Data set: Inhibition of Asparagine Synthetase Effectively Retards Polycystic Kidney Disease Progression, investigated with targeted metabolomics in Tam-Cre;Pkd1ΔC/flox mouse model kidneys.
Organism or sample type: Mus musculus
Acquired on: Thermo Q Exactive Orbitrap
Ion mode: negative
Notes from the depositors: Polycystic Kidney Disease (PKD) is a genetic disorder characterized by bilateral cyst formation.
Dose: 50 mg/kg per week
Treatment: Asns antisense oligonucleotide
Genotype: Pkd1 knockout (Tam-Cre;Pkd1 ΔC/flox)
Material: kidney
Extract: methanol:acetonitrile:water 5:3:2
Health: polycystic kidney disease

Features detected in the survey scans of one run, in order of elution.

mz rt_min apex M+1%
103.040 2.47 9.0e4 -
161.046 2.47 8.4e4 -
136.893 2.47 7.5e4 -
201.113 2.47 7.2e4 -
261.985 2.47 5.8e4 -
87.009 2.47 3.2e5 -
94.981 2.47 2.7e5 -
231.087 2.47 1.5e5 -
128.035 2.47 1.1e5 -
130.944 2.47 1.0e5 -
443.259 2.47 9.6e4 -
599.508 2.47 9.5e4 -
779.590 2.47 9.2e4 -
743.486 2.47 9.0e4 -
854.591 2.47 7.9e4 -
547.422 2.47 7.8e4 -
669.298 2.47 7.3e4 -
888.448 2.47 6.9e4 -
372.294 2.47 6.7e4 -
155.071 2.47 6.6e4 -
892.607 2.47 6.5e4 -
241.108 2.47 6.4e4 -
146.035 2.47 6.2e4 -
417.322 2.47 5.9e4 -
269.212 2.47 4.0e5 -
737.476 2.47 1.1e5 -
404.328 2.47 7.4e4 -
196.028 2.47 6.8e4 -
763.489 2.47 6.3e4 -
330.292 2.48 1.1e5 -
429.285 2.48 1.9e5 -
461.349 2.48 1.0e5 -
203.056 2.48 7.2e4 -
555.481 2.49 6.8e5 33
271.228 2.49 4.7e5 18
299.202 2.49 3.8e5 19
629.497 2.49 2.5e5 34
369.301 2.49 2.3e5 -
531.391 2.49 2.2e5 -
585.529 2.49 2.1e5 38
341.270 2.49 1.8e5 -
84.724 2.49 1.6e5 -
84.835 2.49 7.2e4 -
593.373 2.49 4.5e5 -
389.344 2.49 8.3e4 -
137.987 2.49 7.3e4 -
134.897 2.50 6.5e4 -
365.257 2.50 6.4e4 -
823.550 2.50 6.7e5 56
793.503 2.50 1.2e5 78
867.539 2.50 1.0e5 55
902.521 2.50 9.4e4 -
571.349 2.50 9.2e4 -
99.045 2.50 7.3e4 -
538.377 2.50 6.6e4 -
580.361 2.50 5.9e4 -
445.336 2.50 5.9e4 -
528.273 2.51 3.8e5 36
327.254 2.51 1.5e5 -
476.278 2.51 1.2e5 -
836.532 2.51 8.4e4 -
521.397 2.51 6.0e4 -
862.432 2.51 7.9e4 -
543.481 2.51 4.9e5 -
147.959 2.51 1.7e5 -
631.513 2.51 6.4e4 -
103.040 2.52 7.7e4 -
96.009 2.52 7.3e4 -
301.217 2.52 3.0e5 -
564.344 2.52 1.3e5 -
227.015 2.52 9.9e4 -
145.051 2.52 7.3e4 -
521.387 2.52 6.7e4 -
455.268 2.52 6.6e4 -
526.294 2.52 6.5e4 -
293.179 2.53 1.5e5 -
534.354 2.53 1.5e5 -
585.363 2.53 1.0e5 -
724.523 2.53 7.1e4 -
217.108 2.53 6.8e4 -
245.067 2.53 6.6e4 -
389.296 2.53 4.6e5 -
251.202 2.53 3.4e5 23
223.028 2.53 3.1e5 -
103.004 2.53 2.4e5 -
240.059 2.53 1.9e5 -
413.247 2.53 1.6e5 -
581.497 2.53 1.4e5 -
429.213 2.54 5.9e5 -
871.534 2.54 4.6e5 43
497.093 2.54 1.7e5 -
426.187 2.54 1.3e5 -
160.937 2.54 1.2e5 -
761.534 2.54 1.1e5 -
677.449 2.54 9.6e4 -
866.464 2.54 7.6e4 -
595.371 2.54 7.2e4 -
85.030 2.54 7.2e4 -
297.244 2.54 5.8e5 -
501.282 2.54 4.2e5 -
